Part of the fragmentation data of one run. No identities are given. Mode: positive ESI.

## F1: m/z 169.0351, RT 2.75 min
dominant: 141.044 | major: 152.021	151.068 | minor: 126.044	123.119	109.105	127.052 | trace: 125.077	137.038	142.086	150.097	133.176	98.093	139.132	113.135

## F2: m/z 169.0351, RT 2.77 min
dominant: 141.043 | major: 152.014 | minor: 151.076	126.051	123.120	137.102	127.104 | trace: 109.124	125.043	141.921	99.088	111.133	113.102	133.157

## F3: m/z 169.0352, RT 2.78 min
dominant: 141.055 | major: 152.011 | minor: 151.061	126.054	127.072 | trace: 125.082	109.068	137.009	141.945	113.035	111.134	133.079	99.120	139.125	95.008	140.161

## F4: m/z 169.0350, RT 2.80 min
dominant: 141.052 | major: 152.029	151.076 | minor: 126.149	123.132	137.053	127.042	109.125 | trace: 125.058	142.028	133.087	98.092	95.125	113.100	150.023	140.113	139.142

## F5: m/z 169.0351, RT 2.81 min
dominant: 141.006 | major: 151.993	151.064 | minor: 126.046	123.120	127.016	125.075	136.991 | trace: 142.033	95.106	113.116	133.108	111.111

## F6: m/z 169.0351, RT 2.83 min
dominant: 141.077 | major: 152.048 | minor: 151.103	126.105	127.082	123.129	109.107	125.108 | trace: 137.036	142.025	99.070

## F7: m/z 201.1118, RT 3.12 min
dominant: 183.119	129.083 | major: 111.115 | minor: 147.103	155.097 | trace: 173.155	153.069	165.116	157.100	145.148

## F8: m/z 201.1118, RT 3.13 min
dominant: 183.130	129.119 | major: 111.140 | minor: 147.147	155.055 | trace: 157.074	173.190	165.181	158.148	169.134	184.059

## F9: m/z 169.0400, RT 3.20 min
dominant: 141.032 | major: 151.977 | minor: 151.067	126.038	127.066 | trace: 137.086	125.064	142.090	153.024	113.111	150.184

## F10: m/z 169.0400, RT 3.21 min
dominant: 141.037 | major: 152.007 | minor: 151.051	126.047 | trace: 123.126	127.077	141.985	125.083	137.068	109.131	111.144	150.099	113.114	133.067	99.137	152.999

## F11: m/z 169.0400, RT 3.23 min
dominant: 141.097 | major: 152.051 | minor: 151.122	126.099	127.169 | trace: 123.149	137.004	109.141	142.123

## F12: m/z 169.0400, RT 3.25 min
dominant: 141.086 | major: 152.013 | minor: 151.096	126.057	127.144 | trace: 123.141	125.151	142.125	133.088	137.152	152.997

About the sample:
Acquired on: LTQ Orbitrap Velos (Thermo Scientific)
This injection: run type: pooled QC
Title: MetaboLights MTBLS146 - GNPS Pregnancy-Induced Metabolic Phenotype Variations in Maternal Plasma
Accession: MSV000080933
